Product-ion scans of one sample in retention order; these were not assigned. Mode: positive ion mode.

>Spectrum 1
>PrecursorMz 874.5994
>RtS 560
#mz	Abundance
120.942	10
184.054	8
207.981	100
208.985	7
359.281	5
667.602	30
668.611	16
685.614	13
686.620	20
689.591	9
787.569	10
788.570	7
872.578	5
874.595	38
$$$$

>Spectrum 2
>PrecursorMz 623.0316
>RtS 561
#mz	Abundance
289.932	6
331.945	10
351.951	6
393.964	19
413.971	11
415.967	11
455.982	16
457.977	6
475.990	21
477.985	32
540.003	83
541.005	9
558.015	26
623.031	100
$$$$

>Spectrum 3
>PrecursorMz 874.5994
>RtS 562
#mz	Abundance
120.939	6
207.980	100
447.279	5
667.602	26
668.607	9
685.614	10
686.619	20
687.620	6
689.582	11
787.567	8
788.573	8
872.581	9
872.648	8
874.595	25
$$$$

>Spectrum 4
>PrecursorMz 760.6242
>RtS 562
#mz	Abundance
124.976	4
135.094	2
147.093	2
161.112	3
184.055	100
185.059	8
284.801	3
311.262	3
349.189	22
350.195	5
409.382	2
757.576	27
758.582	21
760.625	8
$$$$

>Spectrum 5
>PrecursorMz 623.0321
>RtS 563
#mz	Abundance
289.930	5
331.944	8
351.952	8
393.964	19
413.971	12
415.967	10
455.982	16
457.979	6
475.989	22
477.986	34
540.004	82
541.006	9
558.015	31
623.032	100
$$$$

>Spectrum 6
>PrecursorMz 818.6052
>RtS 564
#mz	Abundance
146.961	13
184.054	100
210.072	10
226.937	6
613.551	8
635.541	13
636.537	7
637.551	7
759.534	52
760.536	45
761.539	11
815.643	7
816.597	7
818.612	42
$$$$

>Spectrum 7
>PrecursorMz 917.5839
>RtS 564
#mz	Abundance
104.080	14
305.968	14
579.261	11
607.252	10
625.222	100
626.223	33
627.222	11
639.284	19
643.232	40
644.243	12
885.561	17
886.560	11
903.520	11
917.587	31
$$$$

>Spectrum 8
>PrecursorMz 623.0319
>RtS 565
#mz	Abundance
331.944	8
351.952	7
353.947	5
393.965	19
413.970	12
415.967	13
455.983	16
457.979	6
475.989	20
477.985	32
540.004	86
541.006	11
558.015	27
623.031	100
$$$$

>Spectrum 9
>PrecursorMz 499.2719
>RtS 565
#mz	Abundance
90.949	5
158.946	12
182.879	6
184.869	14
252.865	4
284.801	13
339.184	4
355.182	6
497.283	6
499.271	100
$$$$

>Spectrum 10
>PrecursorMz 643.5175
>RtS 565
#mz	Abundance
262.239	83
263.243	19
264.255	13
280.251	31
500.480	94
501.483	40
502.486	20
518.490	100
519.492	38
520.506	22
522.521	6
640.447	14
640.943	7
641.512	8
$$$$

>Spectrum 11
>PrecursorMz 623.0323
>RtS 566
#mz	Abundance
289.933	6
331.944	10
351.953	8
393.964	20
413.971	14
415.967	13
455.984	16
457.979	5
475.989	20
477.985	32
540.004	84
541.008	9
558.016	27
623.031	100
$$$$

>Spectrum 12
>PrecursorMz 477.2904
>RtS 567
#mz	Abundance
90.947	5
147.097	6
184.870	11
188.992	7
253.028	100
254.031	15
271.043	8
293.067	6
307.094	5
309.094	77
310.091	17
343.224	6
365.159	26
475.377	8
$$$$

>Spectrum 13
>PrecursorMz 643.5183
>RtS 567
#mz	Abundance
184.870	9
262.240	64
263.242	20
264.255	24
280.251	32
500.478	82
501.485	42
502.500	18
518.491	100
519.491	28
520.505	19
640.451	21
640.943	7
641.464	10
$$$$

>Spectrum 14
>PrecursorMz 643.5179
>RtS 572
#mz	Abundance
95.056	11
119.059	9
262.241	54
263.239	12
264.260	18
280.251	32
500.478	90
501.480	39
502.488	26
503.501	9
518.490	100
519.494	28
520.502	26
641.447	7
$$$$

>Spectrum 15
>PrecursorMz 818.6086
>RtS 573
#mz	Abundance
86.068	12
128.117	11
146.961	23
184.055	100
284.804	9
613.561	7
614.554	11
635.541	24
636.530	8
759.536	91
760.538	49
761.544	26
815.658	7
818.605	58
$$$$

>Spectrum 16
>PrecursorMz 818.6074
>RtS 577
#mz	Abundance
146.961	20
184.055	100
210.072	7
224.184	7
613.554	13
635.544	20
636.543	12
759.532	84
760.535	39
761.542	12
815.640	10
816.611	8
816.676	9
818.607	58
$$$$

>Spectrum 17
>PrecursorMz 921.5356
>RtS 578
#mz	Abundance
593.195	8
625.222	100
626.225	40
627.220	37
628.222	11
642.224	12
643.232	37
644.235	21
645.233	15
903.523	9
904.520	6
905.522	5
918.589	7
921.536	12
$$$$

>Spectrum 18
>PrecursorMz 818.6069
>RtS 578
#mz	Abundance
86.067	18
146.959	28
184.055	78
185.060	7
361.265	7
613.556	11
635.543	25
636.538	12
759.532	100
760.535	45
761.541	14
815.650	14
815.712	9
818.606	75
$$$$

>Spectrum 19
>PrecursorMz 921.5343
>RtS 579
#mz	Abundance
583.214	5
593.197	8
625.222	100
626.224	40
627.222	33
628.222	14
642.227	8
643.231	37
644.236	17
645.231	13
646.233	5
903.521	7
904.520	7
921.532	10
$$$$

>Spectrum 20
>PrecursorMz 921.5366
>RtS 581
#mz	Abundance
583.211	4
593.190	5
625.222	100
626.224	42
627.219	39
628.224	10
642.220	7
643.231	37
644.233	17
645.230	14
903.523	12
904.525	7
905.526	5
921.539	15
$$$$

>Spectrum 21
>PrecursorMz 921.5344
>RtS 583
#mz	Abundance
593.193	5
625.221	100
626.223	36
627.220	36
628.224	10
642.225	8
643.232	37
644.234	18
645.230	14
646.231	4
903.523	10
904.526	7
905.521	5
921.532	11
$$$$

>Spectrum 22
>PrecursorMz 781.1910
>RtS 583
#mz	Abundance
146.961	5
184.055	6
284.801	3
342.763	4
355.060	7
356.060	3
357.053	7
377.225	3
430.083	4
723.527	7
724.530	4
777.644	4
779.510	3
781.192	100
$$$$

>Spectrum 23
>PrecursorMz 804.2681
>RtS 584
#mz	Abundance
128.122	14
184.055	100
185.060	15
226.936	14
243.194	11
359.054	9
392.289	14
415.316	36
416.322	12
667.603	19
800.613	9
801.630	22
802.611	14
802.671	10
$$$$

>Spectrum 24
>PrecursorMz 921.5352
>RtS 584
#mz	Abundance
565.195	5
593.193	6
625.222	100
626.224	42
627.220	39
628.221	11
642.224	7
643.232	37
644.234	20
645.232	17
903.523	11
904.528	7
905.522	5
921.533	9
$$$$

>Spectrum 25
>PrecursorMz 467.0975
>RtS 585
#mz	Abundance
119.057	5
121.039	5
162.886	4
184.870	14
236.117	4
237.094	6
284.806	6
293.095	4
297.120	4
325.202	8
351.170	6
381.181	4
465.224	5
467.098	100
$$$$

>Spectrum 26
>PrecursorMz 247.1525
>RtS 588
#mz	Abundance
80.916	4
83.031	6
105.044	7
124.063	100
125.068	10
135.949	4
148.066	23
165.095	11
$$$$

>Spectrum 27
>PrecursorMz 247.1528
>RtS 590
#mz	Abundance
80.920	6
107.033	6
109.042	4
117.935	6
124.063	100
125.065	11
135.952	4
137.947	4
145.947	5
148.066	27
165.091	7
166.096	4
189.097	7
$$$$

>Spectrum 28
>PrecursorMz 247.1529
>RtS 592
#mz	Abundance
66.003	5
79.024	4
83.031	6
107.033	12
124.063	100
125.066	5
135.945	4
148.064	38
149.068	5
165.095	8
212.863	4
232.865	4
$$$$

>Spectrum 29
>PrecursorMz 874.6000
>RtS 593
#mz	Abundance
71.055	10
120.942	5
207.981	100
667.604	30
668.609	15
686.619	10
687.621	7
689.586	8
690.591	8
707.599	8
787.567	8
788.574	11
872.666	5
874.599	41
$$$$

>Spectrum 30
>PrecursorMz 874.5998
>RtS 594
#mz	Abundance
120.940	6
207.981	100
208.988	4
534.326	4
667.603	15
668.610	6
685.613	6
686.610	6
687.628	4
689.585	8
787.570	8
788.571	4
872.585	5
874.599	39
$$$$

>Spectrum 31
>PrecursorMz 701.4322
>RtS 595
#mz	Abundance
97.074	1
158.943	1
175.132	1
184.871	1
210.172	1
216.907	1
255.195	1
355.067	1
409.375	1
698.488	3
698.996	3
699.491	2
699.547	1
701.432	100
$$$$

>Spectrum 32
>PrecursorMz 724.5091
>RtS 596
#mz	Abundance
495.256	14
511.259	24
549.309	32
551.329	25
567.322	45
568.335	17
605.375	63
606.387	18
623.385	67
661.437	62
662.432	25
679.451	100
680.458	27
685.442	28
$$$$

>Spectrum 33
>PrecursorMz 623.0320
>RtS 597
#mz	Abundance
289.931	7
331.944	11
351.951	8
393.963	22
413.971	14
415.965	12
455.984	17
457.978	6
475.989	21
477.985	37
540.004	88
541.005	11
558.015	31
623.031	100
$$$$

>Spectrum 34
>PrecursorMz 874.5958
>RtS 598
#mz	Abundance
120.940	6
207.982	100
224.186	5
667.601	25
668.607	29
686.622	6
689.587	8
690.589	6
787.565	16
788.565	13
872.581	7
872.667	11
872.739	5
874.605	47
$$$$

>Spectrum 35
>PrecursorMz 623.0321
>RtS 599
#mz	Abundance
269.924	4
331.945	12
351.950	8
393.964	22
413.971	13
415.965	12
455.982	16
457.981	6
475.990	21
477.985	33
540.003	82
541.006	10
558.014	26
623.032	100
$$$$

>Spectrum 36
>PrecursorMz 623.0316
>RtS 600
#mz	Abundance
269.925	5
331.944	10
351.953	6
393.966	20
413.971	14
415.967	13
455.983	17
457.977	5
475.991	23
477.987	35
540.005	87
541.007	7
558.015	29
623.032	100
$$$$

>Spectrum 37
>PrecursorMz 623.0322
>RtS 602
#mz	Abundance
289.932	6
331.945	9
351.952	9
353.947	6
393.963	24
413.970	10
415.966	15
455.984	19
475.990	18
477.985	38
540.004	90
541.007	9
558.015	29
623.033	100
$$$$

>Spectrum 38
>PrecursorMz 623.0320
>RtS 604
#mz	Abundance
289.932	8
331.944	10
351.952	6
393.964	16
413.970	12
415.966	14
455.982	17
457.978	5
475.989	17
477.985	36
540.004	88
541.008	9
558.016	26
623.032	100
$$$$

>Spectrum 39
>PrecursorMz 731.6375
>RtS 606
#mz	Abundance
109.075	14
135.094	15
137.108	14
147.095	19
149.110	18
161.112	21
175.128	25
201.146	14
321.306	18
383.361	100
384.365	33
728.010	12
728.521	13
729.557	14
$$$$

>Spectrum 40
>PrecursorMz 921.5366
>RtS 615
#mz	Abundance
583.206	10
584.216	7
593.195	8
625.220	97
626.222	34
627.226	27
628.225	10
642.229	20
643.231	100
644.233	37
645.231	48
646.232	12
905.531	10
921.538	30
$$$$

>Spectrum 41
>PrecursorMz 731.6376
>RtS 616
#mz	Abundance
135.093	25
147.096	48
149.110	21
161.111	29
175.130	14
189.144	18
247.227	14
325.259	12
381.348	12
383.360	100
384.362	35
385.365	16
669.401	14
731.635	20
$$$$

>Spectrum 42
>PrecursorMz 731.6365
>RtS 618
#mz	Abundance
135.094	18
137.110	11
147.095	31
149.108	13
161.112	29
175.129	13
203.163	10
243.197	11
257.212	12
369.347	13
381.348	19
383.360	100
384.364	28
729.614	13
$$$$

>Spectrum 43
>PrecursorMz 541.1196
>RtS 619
#mz	Abundance
149.022	2
150.023	1
167.033	2
281.041	1
282.268	3
283.035	1
299.051	5
300.053	2
301.050	3
302.049	3
417.035	2
538.609	1
539.275	2
541.118	100
$$$$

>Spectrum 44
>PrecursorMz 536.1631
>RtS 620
#mz	Abundance
147.043	20
149.023	32
167.036	29
281.039	50
282.038	12
282.270	17
299.051	100
300.050	30
301.051	18
326.961	11
344.967	17
415.030	18
416.028	12
533.495	13
$$$$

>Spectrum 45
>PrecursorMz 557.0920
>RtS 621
#mz	Abundance
97.079	41
123.017	100
177.065	51
181.065	68
218.904	51
254.232	72
272.264	43
283.268	50
285.000	72
310.300	51
355.059	42
365.194	49
495.360	42
555.257	69
$$$$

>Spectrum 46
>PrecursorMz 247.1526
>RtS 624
#mz	Abundance
80.917	5
107.035	9
117.934	4
124.063	100
125.068	6
135.944	5
137.944	4
148.065	18
149.070	8
165.094	16
$$$$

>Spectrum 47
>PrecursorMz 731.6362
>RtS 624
#mz	Abundance
109.075	13
133.078	12
135.093	19
147.095	33
149.112	16
161.110	21
175.130	27
243.198	15
349.264	17
383.361	100
384.361	22
728.618	14
729.601	17
731.637	15
$$$$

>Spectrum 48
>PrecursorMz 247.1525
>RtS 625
#mz	Abundance
124.062	100
125.061	6
134.943	10
135.951	13
136.951	5
148.067	24
150.946	6
165.094	14
206.849	6
230.877	7
$$$$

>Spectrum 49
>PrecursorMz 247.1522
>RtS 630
#mz	Abundance
83.031	8
107.033	4
124.062	100
125.066	5
130.943	4
135.946	11
145.946	5
148.065	23
149.061	5
230.876	4
$$$$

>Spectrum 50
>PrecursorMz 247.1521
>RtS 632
#mz	Abundance
83.031	6
89.986	4
124.062	100
135.948	10
148.065	16
162.084	6
162.950	5
165.091	10
$$$$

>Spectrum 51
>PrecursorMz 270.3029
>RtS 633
#mz	Abundance
69.040	4
184.188	4
186.204	47
188.211	4
226.238	20
270.303	100
$$$$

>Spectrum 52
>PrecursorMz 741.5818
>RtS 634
#mz	Abundance
135.095	4
184.056	15
315.181	36
316.183	7
331.184	6
331.243	4
333.195	18
369.344	5
701.433	4
723.577	5
724.579	4
739.563	9
739.646	6
741.585	100
$$$$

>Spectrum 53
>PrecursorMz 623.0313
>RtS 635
#mz	Abundance
289.933	12
309.940	6
331.943	7
351.954	6
393.964	19
413.969	16
415.967	18
455.982	14
475.988	21
477.986	36
540.004	92
541.009	11
558.015	33
623.032	100
$$$$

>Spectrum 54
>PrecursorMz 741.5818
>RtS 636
#mz	Abundance
184.054	6
315.184	50
316.189	9
331.176	5
333.196	18
334.227	4
369.348	8
375.236	7
701.434	24
702.435	6
723.579	9
724.568	8
739.587	5
741.582	100
$$$$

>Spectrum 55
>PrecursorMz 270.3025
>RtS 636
#mz	Abundance
83.058	4
95.059	4
97.071	4
102.101	3
135.092	3
142.135	3
184.188	6
186.204	27
204.042	3
226.238	14
227.245	5
230.130	4
268.246	3
270.302	100
$$$$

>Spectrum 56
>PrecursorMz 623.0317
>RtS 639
#mz	Abundance
289.931	9
331.949	12
351.955	6
393.964	20
413.972	15
415.965	10
455.983	13
457.981	6
475.989	16
477.985	40
540.004	84
541.006	6
558.016	24
623.030	100
$$$$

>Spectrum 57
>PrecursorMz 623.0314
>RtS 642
#mz	Abundance
204.957	6
289.928	6
331.947	8
353.950	5
393.962	20
413.970	11
415.970	15
455.982	13
475.987	20
477.985	27
540.005	82
541.005	12
558.015	23
623.031	100
$$$$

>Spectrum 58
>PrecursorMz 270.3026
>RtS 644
#mz	Abundance
158.958	3
184.188	5
186.204	37
187.206	3
204.044	3
226.239	16
230.127	3
268.255	5
270.303	100
$$$$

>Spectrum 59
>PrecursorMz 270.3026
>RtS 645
#mz	Abundance
111.093	4
186.203	41
198.982	4
226.237	26
268.249	4
270.302	100
$$$$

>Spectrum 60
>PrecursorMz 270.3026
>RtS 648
#mz	Abundance
97.074	3
100.086	3
102.101	3
142.138	4
184.187	4
186.202	37
187.203	4
226.237	13
230.125	5
254.236	3
268.256	3
270.302	100
$$$$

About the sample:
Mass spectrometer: maXis
Study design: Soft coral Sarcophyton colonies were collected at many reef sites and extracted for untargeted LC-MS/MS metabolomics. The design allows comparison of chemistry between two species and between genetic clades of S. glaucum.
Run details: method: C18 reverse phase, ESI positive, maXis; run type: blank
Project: Sarcophyton coral samples from Palau
